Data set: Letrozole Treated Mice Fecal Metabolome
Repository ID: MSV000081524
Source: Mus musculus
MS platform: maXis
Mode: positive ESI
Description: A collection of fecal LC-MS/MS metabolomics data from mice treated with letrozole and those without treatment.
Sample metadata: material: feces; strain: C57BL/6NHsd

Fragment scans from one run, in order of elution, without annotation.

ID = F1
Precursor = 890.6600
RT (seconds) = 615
mass, Abundance
115.0719, 382
117.0881, 224
157.1198, 486
159.1340, 209
175.1288, 1000
219.1591, 187
233.1687, 482
244.1626, 226
270.7073, 254
273.1824, 309
291.2209, 444
293.1982, 184
295.1991, 242
313.1968, 173
331.2078, 189
349.2573, 247
350.2611, 239
353.2623, 184
407.2977, 312
433.2850, 213
491.3257, 216
563.3656, 211
607.4009, 178
679.4532, 196
723.4905, 186
724.4906, 307
737.4996, 178
890.6708, 541

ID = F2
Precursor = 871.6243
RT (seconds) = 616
mass, Abundance
115.0714, 249
117.0851, 437
157.0992, 222
157.1183, 475
159.1350, 207
175.1307, 557
176.1315, 203
186.1240, 190
215.1611, 188
233.1717, 919
244.1669, 171
273.1798, 172
291.2144, 385
302.2068, 174
349.2498, 157
350.2614, 151
360.2492, 173
389.2581, 140
425.3150, 146
447.3000, 244
621.4260, 353
679.4573, 247
737.5034, 231
853.5797, 167
868.6360, 219
869.1424, 343
869.2534, 141
871.6294, 1000

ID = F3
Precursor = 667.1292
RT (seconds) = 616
mass, Abundance
115.0717, 323
117.0873, 606
133.0843, 251
157.1192, 400
175.1284, 822
186.1216, 295
197.1116, 236
215.1540, 197
226.9467, 271
233.1692, 1000
245.1525, 278
291.2120, 271
337.1034, 350
353.0753, 309
389.2515, 252
391.2310, 342
419.2617, 240
433.2809, 223
447.2944, 279
448.2987, 204
467.3056, 209
477.3057, 268
505.3359, 303
563.3802, 247
579.3708, 240
593.3768, 288
621.4199, 223
623.4011, 268

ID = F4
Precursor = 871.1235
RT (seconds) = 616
mass, Abundance
115.0743, 209
117.0869, 711
157.1189, 281
158.1232, 154
175.1299, 576
186.1206, 301
206.1400, 197
215.1416, 197
233.1743, 591
234.1707, 172
244.1653, 258
264.1782, 145
273.1840, 247
291.2184, 485
302.1977, 156
309.2250, 139
337.1089, 158
360.2440, 160
425.3156, 158
465.3427, 160
483.3605, 188
523.3908, 186
563.3807, 226
621.4214, 262
795.5357, 168
868.6453, 185
869.1588, 239
871.1216, 1000

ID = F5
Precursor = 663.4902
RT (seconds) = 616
mass, Abundance
115.0718, 335
117.0872, 501
133.0820, 293
157.1189, 650
165.0961, 140
175.1306, 1000
177.1119, 140
233.1720, 729
234.1768, 161
235.1515, 185
244.1614, 156
273.2045, 192
291.2131, 232
337.0993, 270
351.2372, 138
361.2133, 137
375.2315, 142
383.2619, 134
405.2430, 271
425.3151, 148
433.2743, 225
447.2940, 222
449.2682, 192
477.2878, 153
505.3408, 323
621.4191, 262
623.4053, 170
661.5054, 165

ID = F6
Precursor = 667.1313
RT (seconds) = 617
mass, Abundance
115.0692, 277
117.0844, 621
133.0811, 431
157.1185, 614
175.1306, 797
177.1112, 288
186.1212, 471
195.1238, 247
233.1707, 1000
263.1808, 240
291.2158, 383
325.2200, 307
337.1012, 312
353.0773, 340
389.2534, 256
391.2323, 362
405.2412, 245
447.2951, 601
449.2762, 294
477.3026, 261
491.3261, 242
505.3373, 377
561.3608, 257
563.3834, 475
565.3653, 354
593.3736, 364
621.4215, 416
623.3988, 276

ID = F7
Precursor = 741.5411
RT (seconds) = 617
mass, Abundance
99.0753, 208
115.0706, 187
117.0863, 395
133.0803, 231
151.0780, 148
157.1175, 562
175.1302, 1000
176.1322, 127
177.1116, 180
186.1212, 137
205.1399, 150
215.1736, 162
233.1723, 640
250.1943, 122
253.1604, 120
291.2101, 189
337.0987, 148
349.2701, 177
384.7591, 115
421.7832, 116
463.2979, 138
477.2999, 155
507.3169, 126
621.4272, 127
662.4564, 151
669.4263, 140
681.4592, 123
721.5166, 158

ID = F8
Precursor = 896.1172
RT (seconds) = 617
mass, Abundance
117.0865, 202
157.1225, 199
159.1314, 163
175.1304, 292
186.1193, 209
206.1424, 156
215.1467, 145
233.1772, 129
244.1668, 139
266.1740, 220
273.1886, 133
331.2272, 137
447.2985, 171
491.3196, 164
505.3360, 141
534.8828, 215
549.3566, 158
607.4042, 162
621.4169, 131
647.4321, 159
665.4430, 160
723.4871, 137
781.5285, 131
891.6615, 221
893.1389, 560
893.6319, 615
894.1387, 402
896.1146, 1000

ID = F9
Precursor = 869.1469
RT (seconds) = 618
mass, Abundance
99.0774, 327
117.0871, 416
157.1192, 580
159.1346, 151
175.1288, 1000
186.1218, 230
215.1391, 295
233.1720, 725
244.1638, 254
273.1863, 222
291.2148, 450
331.2224, 174
349.2541, 194
386.7919, 138
389.2558, 158
407.3025, 177
447.2928, 283
465.3350, 137
503.3204, 173
505.3377, 326
558.4167, 137
563.3795, 154
621.4131, 199
679.4629, 383
737.5076, 230
795.5469, 224
853.5792, 136
869.1375, 233

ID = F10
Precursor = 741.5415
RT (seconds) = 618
mass, Abundance
99.0744, 285
115.0720, 520
117.0872, 989
133.0825, 586
157.1188, 377
159.1349, 220
161.1172, 193
173.0976, 145
175.1294, 1000
176.1310, 221
177.1071, 236
191.1273, 181
215.1610, 309
233.1728, 878
234.1693, 318
239.1483, 171
249.1649, 150
291.2164, 330
346.2402, 152
349.1864, 186
378.2145, 146
407.3075, 194
435.2567, 194
441.2892, 158
463.2776, 173
507.3185, 148
574.4282, 161
711.4464, 183

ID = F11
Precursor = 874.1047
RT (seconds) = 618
mass, Abundance
99.0754, 161
117.0867, 156
157.1196, 249
175.1277, 174
176.1279, 129
186.1185, 198
215.1435, 310
233.1735, 424
273.1893, 225
291.2154, 253
302.2055, 308
389.2487, 299
447.2985, 230
505.3319, 197
506.3384, 172
534.3695, 145
561.3604, 122
563.3773, 195
564.3729, 206
621.4112, 372
679.4576, 241
680.4623, 117
737.4872, 205
853.5798, 127
871.1289, 528
871.6213, 990
872.1342, 248
874.1038, 1000

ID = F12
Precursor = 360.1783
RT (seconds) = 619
mass, Abundance
90.9755, 49
96.9469, 43
103.9991, 50
105.0295, 1000
106.0347, 161
149.0944, 40
163.0712, 246
173.0904, 26
185.8869, 31
188.0864, 26
233.1059, 35
320.1577, 28

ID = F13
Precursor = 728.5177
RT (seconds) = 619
mass, Abundance
87.0374, 301
115.0701, 216
117.0859, 926
133.0856, 150
157.1176, 415
158.1246, 284
175.1279, 1000
176.1343, 174
191.1272, 230
215.1581, 172
233.1694, 600
234.1779, 149
235.1537, 175
283.1849, 152
291.2171, 220
337.1013, 236
349.2493, 197
350.2567, 145
391.2182, 147
407.3018, 211
467.2855, 206
477.3004, 245
482.3213, 147
519.8210, 161
521.3201, 151
574.4030, 169
577.3859, 148
593.4078, 231

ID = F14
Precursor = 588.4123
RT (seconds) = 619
mass, Abundance
117.0860, 745
157.1223, 371
158.9664, 201
175.1299, 527
226.9478, 266
231.1072, 213
233.1717, 925
234.1685, 194
255.1629, 180
291.2322, 205
292.2221, 231
331.2197, 202
380.2446, 195
387.2414, 249
389.2479, 992
409.2726, 328
438.2859, 284
447.2917, 1000
448.2936, 189
476.3330, 208
496.3312, 409
503.3178, 199
505.3336, 884
506.3384, 380
525.3495, 253
525.8431, 185
563.3931, 335
582.3845, 219

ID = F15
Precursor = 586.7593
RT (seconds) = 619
mass, Abundance
108.0813, 186
115.0743, 172
116.0723, 138
117.0873, 259
157.1172, 235
159.1356, 122
175.1276, 432
176.1289, 180
186.1208, 171
216.9181, 161
233.1745, 547
291.2171, 126
313.1991, 144
337.1033, 133
351.2223, 137
380.2376, 191
387.2329, 187
389.2489, 516
389.2899, 147
390.2506, 165
409.2632, 173
438.2838, 165
447.2924, 1000
496.3287, 382
505.3321, 681
516.8401, 123
563.3839, 270
564.3758, 141

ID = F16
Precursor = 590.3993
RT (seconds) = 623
mass, Abundance
117.0849, 237
175.1307, 140
186.1235, 82
197.1117, 94
233.1717, 141
331.2138, 89
337.1016, 178
342.2145, 91
351.2313, 86
371.2379, 140
380.2396, 80
381.7334, 80
389.2512, 381
390.2531, 104
409.2670, 224
438.2961, 88
447.2920, 229
448.2927, 108
467.3094, 107
503.3210, 145
505.3326, 341
506.3413, 139
525.3481, 102
561.3655, 108
563.3809, 231
587.5512, 563
588.5482, 290
590.3982, 1000

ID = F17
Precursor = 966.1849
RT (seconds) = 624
mass, Abundance
99.0701, 160
117.0871, 324
157.1198, 286
175.1087, 136
175.1300, 469
176.1359, 258
186.1210, 150
215.1379, 148
226.9516, 111
233.1741, 321
244.0635, 104
271.1927, 152
273.1841, 136
291.2172, 366
299.7350, 141
307.2132, 174
328.7362, 108
383.2558, 129
505.3367, 115
563.3766, 141
579.3849, 119
621.4097, 134
637.4144, 132
673.4723, 106
923.6846, 122
963.6916, 437
964.2023, 391
966.1831, 1000

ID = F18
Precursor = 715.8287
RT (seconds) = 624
mass, Abundance
87.0410, 342
115.0724, 561
117.0871, 633
118.0909, 306
133.0822, 505
157.1181, 367
166.1233, 272
175.1284, 1000
180.0892, 224
187.1076, 246
205.1380, 241
233.1730, 763
244.1603, 293
255.1594, 209
273.1805, 275
283.1769, 197
291.2156, 286
337.1031, 318
349.2645, 204
375.2259, 197
403.2376, 203
407.2977, 271
419.2577, 193
447.2888, 422
463.2868, 201
477.3128, 220
487.3204, 205
593.3920, 244

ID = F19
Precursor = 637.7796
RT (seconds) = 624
mass, Abundance
117.0875, 1000
157.1186, 317
172.1108, 225
175.1320, 788
215.1529, 272
233.1714, 775
291.2117, 454
292.2300, 253
331.2183, 245
337.1019, 270
361.2197, 344
365.1330, 496
371.2386, 242
389.2458, 562
390.2573, 242
419.2619, 476
447.2899, 704
453.7938, 231
458.2993, 255
477.3080, 415
505.3362, 393
535.3531, 617
563.3749, 341
593.3920, 454
620.4068, 248
621.4218, 627
635.1695, 345
635.4723, 273

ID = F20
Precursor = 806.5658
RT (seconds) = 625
mass, Abundance
87.0396, 105
99.0753, 152
115.0701, 434
117.0870, 1000
137.1031, 211
157.1187, 800
159.1323, 138
175.1290, 536
177.1073, 116
191.1176, 98
221.1395, 194
233.1702, 598
234.1788, 206
291.2093, 175
347.2467, 98
349.2565, 150
350.2573, 103
354.8976, 103
389.2379, 101
476.2845, 110
550.7215, 112
553.8610, 117
621.4250, 103
670.4537, 97
745.9836, 136
799.4962, 173
803.1752, 101
806.5704, 166

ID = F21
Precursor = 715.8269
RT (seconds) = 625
mass, Abundance
87.0377, 146
99.0729, 255
115.0718, 269
117.0865, 1000
133.0790, 250
157.1186, 384
173.0935, 160
175.1289, 397
176.1328, 158
215.1599, 221
233.1705, 536
245.1543, 160
291.2202, 221
337.1049, 269
361.2338, 148
380.2397, 154
388.2418, 204
391.2204, 156
395.2544, 190
419.2586, 168
433.2807, 158
449.2733, 162
507.3047, 161
563.3763, 148
623.3867, 227
637.4083, 164
709.4655, 181
713.5018, 157

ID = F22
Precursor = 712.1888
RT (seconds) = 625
mass, Abundance
99.0731, 144
101.0898, 173
115.0712, 219
117.0870, 739
133.0815, 181
157.1178, 383
159.1350, 171
175.1292, 953
176.1324, 128
177.1055, 118
209.1290, 120
215.1566, 148
233.1721, 1000
234.1704, 177
235.1517, 181
267.1749, 117
283.1723, 125
291.2172, 224
305.2180, 133
347.2030, 131
365.1331, 286
366.1396, 353
367.1348, 228
389.2477, 137
407.2982, 161
651.4254, 166
653.4147, 117
709.4605, 127

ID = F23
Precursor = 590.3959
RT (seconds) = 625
mass, Abundance
115.0693, 46
117.0850, 102
157.1217, 75
175.1295, 151
186.1200, 78
215.1400, 50
216.9220, 78
233.1697, 154
313.1967, 168
380.2455, 99
380.7459, 69
389.2502, 271
409.2684, 92
409.7643, 64
429.2859, 46
438.2881, 93
445.2785, 48
447.2881, 261
448.2951, 141
496.3283, 61
504.3139, 58
505.3348, 217
506.3387, 102
563.3740, 197
564.3748, 130
587.5473, 274
588.5500, 161
590.3947, 1000

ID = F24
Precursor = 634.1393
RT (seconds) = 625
mass, Abundance
115.0732, 211
117.0870, 1000
157.1198, 282
165.1072, 158
175.1297, 473
176.1373, 158
186.1199, 185
215.1615, 284
221.1322, 156
226.9483, 146
230.1458, 155
233.1706, 358
263.1891, 193
291.2139, 313
331.2190, 186
361.2215, 221
389.2515, 242
407.2935, 159
419.2574, 255
433.2758, 224
447.2850, 194
477.2937, 191
482.3129, 208
535.3422, 239
536.3509, 175
563.3664, 200
593.3825, 159
621.4131, 274

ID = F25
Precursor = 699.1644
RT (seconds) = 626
mass, Abundance
89.0548, 110
115.0722, 248
117.0863, 645
133.0830, 125
157.1193, 509
159.1356, 159
175.1290, 1000
176.1336, 170
186.1190, 188
233.1715, 438
237.1552, 118
255.1595, 121
288.1862, 118
291.2121, 358
349.2554, 110
373.2161, 109
388.2457, 110
417.2653, 110
419.2443, 117
430.2982, 120
446.2887, 114
447.2882, 130
463.2794, 192
506.3426, 135
564.3721, 126
639.4110, 130
651.4263, 151
695.4469, 192

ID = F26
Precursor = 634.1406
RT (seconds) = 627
mass, Abundance
115.0699, 328
117.0863, 1000
118.0917, 212
147.1003, 216
157.1158, 630
158.1199, 194
175.1283, 562
176.1300, 221
186.1173, 211
215.1547, 189
233.1736, 551
263.1859, 292
291.2151, 370
337.1027, 189
349.2529, 199
371.2345, 211
389.2494, 382
419.2621, 635
447.2885, 581
477.3010, 393
478.3028, 268
505.3268, 281
535.3395, 226
549.3617, 263
563.3799, 230
564.3806, 230
593.3842, 324
621.4222, 485

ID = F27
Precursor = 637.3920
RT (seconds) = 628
mass, Abundance
99.0686, 233
115.0618, 348
117.0777, 665
157.1030, 250
172.0930, 190
175.1147, 1000
176.1178, 166
186.1079, 256
205.1256, 160
215.1428, 179
226.9294, 237
233.1525, 861
244.1420, 239
291.1915, 414
313.1800, 203
337.0734, 175
361.1908, 229
389.2164, 359
419.2235, 385
447.2529, 548
467.2693, 249
477.2654, 262
505.2922, 683
511.2907, 217
549.3143, 277
563.3281, 279
593.3339, 529
621.3705, 427

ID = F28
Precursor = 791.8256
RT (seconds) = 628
mass, Abundance
115.0622, 493
117.0774, 892
121.0883, 137
157.1040, 769
158.1077, 169
159.1226, 373
175.1160, 1000
176.1238, 135
215.1452, 161
216.1284, 136
216.1458, 204
233.1550, 474
235.1427, 135
244.1442, 239
291.1929, 408
327.1684, 235
349.2286, 190
369.2173, 152
371.2011, 219
372.1950, 166
377.1826, 135
535.2712, 151
542.8333, 160
570.8291, 159
612.8996, 148
676.4288, 171
695.3947, 142
697.3871, 163

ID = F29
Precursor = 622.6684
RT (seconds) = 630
mass, Abundance
115.0526, 496
117.0673, 386
157.0953, 825
173.0860, 245
175.1020, 1000
186.0920, 531
197.0793, 284
216.8835, 405
226.9116, 525
233.1324, 634
237.1296, 333
337.0471, 569
375.1680, 302
389.1852, 716
393.1509, 290
398.2166, 260
402.1962, 448
411.2264, 265
429.2171, 247
433.2081, 411
434.2107, 284
447.2191, 369
448.2248, 254
491.2370, 444
505.2490, 471
549.2733, 297
563.2881, 423
607.3022, 547

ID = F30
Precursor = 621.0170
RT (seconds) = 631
mass, Abundance
100.0628, 132
115.0576, 186
117.0675, 1000
157.0932, 231
175.1005, 858
199.1132, 137
233.1351, 464
234.1408, 136
291.1819, 197
313.1448, 153
331.1627, 260
337.0414, 190
371.1701, 139
373.6770, 130
389.1824, 171
389.2799, 174
403.1779, 135
431.2060, 266
433.1978, 306
437.1971, 166
447.2198, 266
448.2267, 176
491.2419, 162
505.2567, 172
513.9047, 143
547.2475, 136
563.2862, 248
607.3014, 140

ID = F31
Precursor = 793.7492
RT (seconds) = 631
mass, Abundance
87.0238, 404
99.0586, 406
115.0546, 226
117.0676, 634
133.0604, 225
157.0926, 719
159.1094, 333
175.1002, 1000
177.0816, 383
215.1280, 262
231.1160, 166
233.1362, 685
259.1232, 182
273.1552, 229
283.1242, 205
291.1660, 302
302.1553, 169
340.1604, 208
349.2031, 184
420.8221, 151
463.2070, 184
595.2736, 169
610.2919, 176
667.3126, 175
693.3571, 154
697.3212, 171
709.3598, 315
790.4368, 298

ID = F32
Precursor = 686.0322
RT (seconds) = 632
mass, Abundance
99.0605, 192
117.0680, 1000
157.0955, 712
172.0817, 213
175.1027, 776
177.0771, 251
195.1140, 156
215.1315, 182
216.8858, 160
230.1134, 158
233.1349, 694
255.1158, 199
259.1158, 183
291.1650, 368
365.0784, 166
368.0890, 188
369.1853, 201
389.1851, 292
433.2085, 183
449.2041, 271
453.2259, 169
497.2391, 241
505.2503, 193
517.2465, 219
593.2845, 305
651.3190, 225
679.3365, 169
686.0302, 162

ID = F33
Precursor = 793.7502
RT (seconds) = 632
mass, Abundance
87.0251, 170
99.0593, 289
115.0540, 319
117.0677, 627
133.0588, 146
157.0927, 683
159.1123, 224
175.1024, 1000
215.1289, 233
231.1193, 261
233.1328, 982
234.1366, 224
283.1245, 231
337.0475, 147
367.1621, 143
391.1664, 240
407.1556, 149
430.2281, 144
463.2012, 164
477.2189, 148
507.2287, 168
607.2910, 191
621.3029, 158
739.3581, 180
767.3942, 152
790.1198, 163
791.4294, 164
791.7723, 186

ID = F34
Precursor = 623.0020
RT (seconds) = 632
mass, Abundance
117.0668, 699
157.0949, 916
175.1019, 689
185.0813, 244
233.1336, 1000
237.1208, 218
244.1239, 288
291.1755, 448
313.1420, 384
314.1494, 254
351.1646, 282
375.1675, 217
389.1839, 346
407.2354, 253
409.1952, 286
430.2043, 241
433.1963, 409
447.2193, 533
448.2275, 229
489.7431, 233
491.2390, 437
505.2556, 608
547.2573, 346
549.2696, 464
563.2843, 619
564.2878, 304
607.3094, 293
621.3138, 809

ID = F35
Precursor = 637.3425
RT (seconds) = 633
mass, Abundance
115.0531, 469
117.0675, 814
157.0889, 384
175.0996, 604
226.9124, 573
233.1320, 588
263.1458, 363
293.1501, 348
302.1523, 331
331.1497, 480
339.1486, 310
361.1621, 399
371.1779, 364
375.1777, 311
389.1884, 1000
390.1923, 311
419.1967, 545
424.2036, 375
433.2163, 427
447.2207, 363
477.2211, 561
505.2497, 588
525.7687, 326
535.2574, 468
563.2780, 693
593.2833, 419
607.3096, 348
621.3109, 646

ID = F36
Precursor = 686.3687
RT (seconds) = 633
mass, Abundance
108.0670, 177
115.0519, 285
117.0681, 897
157.0938, 206
159.1095, 198
175.1034, 1000
176.1020, 178
177.0823, 218
179.0835, 278
233.1346, 391
291.1697, 428
349.2051, 191
361.1659, 233
375.1686, 259
389.1852, 280
405.1802, 193
419.1854, 179
433.2026, 197
447.2188, 380
449.2024, 246
477.2326, 213
505.2448, 269
563.2901, 258
593.2868, 183
621.3208, 321
623.2963, 276
651.3170, 254
679.3446, 263

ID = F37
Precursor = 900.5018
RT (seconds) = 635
mass, Abundance
99.0600, 540
101.0767, 264
115.0508, 501
117.0685, 516
157.0931, 552
159.1078, 255
175.0999, 1000
215.1131, 225
233.1375, 698
234.1365, 237
273.1417, 618
291.1690, 439
302.1563, 443
331.6762, 234
360.1963, 273
407.2344, 219
505.2468, 465
559.4350, 331
563.2865, 323
621.3213, 278
622.3148, 240
679.3552, 587
737.3838, 275
790.4487, 251
897.5068, 215
898.0330, 326
898.5136, 475
900.4919, 603

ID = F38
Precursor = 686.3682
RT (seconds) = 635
mass, Abundance
115.0514, 355
117.0663, 848
157.0927, 503
175.1007, 1000
215.1215, 215
223.1102, 363
233.1343, 758
234.1364, 273
273.1453, 296
291.1690, 327
309.1713, 211
333.1335, 224
389.1844, 231
433.2140, 234
434.2072, 222
447.2174, 463
448.2322, 254
459.2256, 292
468.2270, 218
477.2291, 285
505.2471, 254
563.2830, 411
621.3097, 326
623.2977, 281
651.3230, 228
652.3221, 224
679.3435, 258
681.3253, 258

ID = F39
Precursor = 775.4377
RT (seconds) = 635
mass, Abundance
99.0593, 342
115.0525, 232
117.0678, 702
133.0605, 417
157.0945, 669
159.0986, 121
173.0856, 113
175.1010, 1000
176.1059, 145
177.0798, 154
215.1255, 162
216.0923, 147
226.9115, 108
233.1355, 816
239.1017, 105
291.1672, 323
311.1558, 111
331.1909, 108
337.0542, 111
407.2364, 139
493.2229, 118
505.2330, 104
563.2793, 117
590.3078, 106
604.3207, 156
681.3237, 127
767.3903, 142
775.4379, 104

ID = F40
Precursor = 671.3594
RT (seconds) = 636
mass, Abundance
99.0624, 186
115.0533, 166
117.0676, 516
157.0942, 388
175.1029, 1000
186.0940, 254
215.1249, 139
233.1329, 544
291.1687, 185
292.1714, 133
351.1689, 202
357.2210, 248
361.1632, 132
389.1837, 194
390.1863, 134
405.1796, 260
424.2064, 151
433.2016, 131
447.2220, 153
463.2105, 253
504.2441, 146
505.2534, 221
521.2469, 396
563.2793, 199
579.2665, 181
607.3062, 258
637.3029, 223
669.3977, 147

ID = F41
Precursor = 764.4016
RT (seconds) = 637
mass, Abundance
99.0579, 178
115.0503, 234
117.0681, 1000
133.0592, 155
157.0937, 590
159.1075, 279
173.0920, 169
175.1012, 896
226.9108, 179
233.1392, 355
234.1333, 177
253.1228, 148
273.1565, 177
291.1684, 428
297.1434, 158
313.1456, 143
325.1669, 132
362.8637, 153
377.1494, 131
419.1940, 153
556.7727, 128
565.2617, 180
665.3321, 126
667.3519, 150
719.3972, 424
720.3903, 147
753.3726, 163
762.0768, 189

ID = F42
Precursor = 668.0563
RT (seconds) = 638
mass, Abundance
117.0670, 623
157.0941, 746
166.0943, 255
175.1015, 1000
176.1065, 143
186.0883, 311
226.9142, 258
233.1350, 810
249.1286, 165
291.1699, 258
307.1617, 205
347.1531, 140
405.1831, 192
415.1863, 137
419.1925, 143
447.2198, 384
463.2143, 280
491.2449, 192
505.2497, 166
521.2466, 160
547.2618, 135
563.2675, 136
577.2844, 137
579.2783, 260
611.2659, 142
621.3161, 308
637.3245, 196
665.3508, 142

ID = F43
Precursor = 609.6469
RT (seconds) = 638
mass, Abundance
115.0507, 137
117.0663, 275
175.1033, 375
176.1070, 125
186.0917, 271
226.9089, 199
233.1351, 350
255.1103, 111
256.1145, 163
291.1646, 292
313.1509, 157
337.0474, 302
351.1659, 129
380.1832, 189
389.1886, 451
390.1849, 145
409.2009, 333
438.2221, 356
445.1993, 215
447.2183, 843
448.2227, 341
467.7297, 150
487.2403, 143
496.2413, 187
505.2471, 441
525.2630, 151
563.2830, 448
609.6483, 1000

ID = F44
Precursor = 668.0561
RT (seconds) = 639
mass, Abundance
115.0542, 258
117.0678, 673
133.0613, 143
157.0928, 455
175.1004, 916
209.1053, 161
226.9138, 304
233.1342, 1000
291.1657, 334
347.1488, 132
349.2040, 195
383.2003, 153
389.1886, 181
405.1819, 190
417.1895, 147
419.1934, 166
429.2100, 153
447.2141, 213
463.2150, 173
491.2355, 140
505.2570, 177
521.2442, 190
563.2855, 237
579.2773, 226
621.3198, 352
637.3008, 242
665.3439, 134
666.3401, 145

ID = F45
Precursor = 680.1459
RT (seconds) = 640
mass, Abundance
117.0688, 38
157.0952, 25
175.1011, 20
233.1346, 23
337.0494, 512
338.0532, 83
365.0763, 1000
366.0798, 206
367.0824, 34

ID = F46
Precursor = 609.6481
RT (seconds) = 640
mass, Abundance
115.0520, 134
117.0668, 153
175.1009, 171
215.1065, 107
233.1348, 207
302.1577, 71
313.1478, 263
331.1554, 135
337.0484, 243
380.1837, 95
389.1884, 422
390.1977, 102
409.2036, 163
409.7005, 89
429.2080, 71
438.2148, 128
438.7202, 95
447.2206, 297
448.2283, 134
467.2339, 117
487.2442, 71
503.2419, 81
505.2515, 238
506.2573, 115
545.2816, 81
563.2836, 188
564.2845, 165
609.6468, 1000

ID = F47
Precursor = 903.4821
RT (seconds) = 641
mass, Abundance
99.0601, 209
117.0671, 372
157.0940, 262
175.1043, 396
186.0910, 617
215.1056, 386
215.1334, 156
233.1355, 346
244.1237, 514
273.1397, 558
291.1703, 231
360.1874, 176
389.1891, 343
447.2263, 491
505.2539, 393
534.2861, 173
563.2896, 340
621.3199, 274
679.3524, 479
680.3601, 192
737.3845, 383
738.3865, 233
795.4173, 179
900.0007, 901
900.5046, 1000
901.0112, 946
901.5013, 250
903.4810, 983

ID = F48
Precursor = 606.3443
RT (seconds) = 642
mass, Abundance
108.0620, 135
115.0525, 430
117.0674, 511
157.0927, 400
175.1011, 810
186.0951, 284
233.1348, 810
244.1223, 314
255.1105, 232
273.1390, 226
291.1678, 134
313.1454, 297
331.1554, 154
337.0489, 374
365.0770, 136
371.1719, 144
380.1836, 176
380.6843, 135
389.1893, 693
438.2161, 208
445.2043, 140
447.2198, 1000
448.2238, 280
467.2393, 168
505.2552, 856
516.2600, 172
563.2850, 851
564.2849, 160

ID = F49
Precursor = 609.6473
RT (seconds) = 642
mass, Abundance
115.0508, 90
117.0673, 222
157.0948, 166
175.1041, 198
226.9116, 121
233.1338, 279
244.1278, 94
291.1665, 96
313.1423, 156
331.1552, 137
337.0493, 152
342.1574, 83
371.1859, 99
380.1855, 125
389.1877, 418
390.1893, 119
409.2016, 184
438.2180, 167
447.2194, 397
448.2232, 169
496.2481, 106
503.2429, 116
505.2552, 329
525.2715, 126
561.2574, 86
563.2882, 390
564.2960, 92
609.6465, 1000

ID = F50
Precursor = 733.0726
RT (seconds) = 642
mass, Abundance
87.0261, 212
99.0605, 278
117.0685, 1000
133.0624, 165
157.0951, 314
172.0747, 203
175.1009, 946
223.1084, 146
226.9123, 417
233.1350, 846
291.1702, 421
339.1880, 153
347.1465, 138
415.2568, 151
421.1852, 169
429.2051, 151
444.2435, 153
449.1965, 171
501.2562, 173
507.2249, 152
521.2412, 148
535.2524, 152
593.2835, 208
606.3085, 146
668.3666, 140
681.3304, 189
687.3630, 138
730.3981, 136

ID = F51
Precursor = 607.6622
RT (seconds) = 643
mass, Abundance
115.0546, 182
117.0681, 714
118.0709, 143
157.0945, 329
175.1022, 732
177.0858, 146
186.0898, 218
197.0767, 132
215.1079, 271
233.1355, 539
244.1241, 134
273.1408, 181
291.1670, 177
313.1491, 249
331.1642, 196
337.0480, 180
349.1971, 131
351.1720, 190
380.1793, 169
389.1867, 801
438.2112, 242
447.2198, 1000
448.2224, 206
467.2356, 241
505.2563, 603
506.2528, 271
563.2894, 630
564.2847, 187
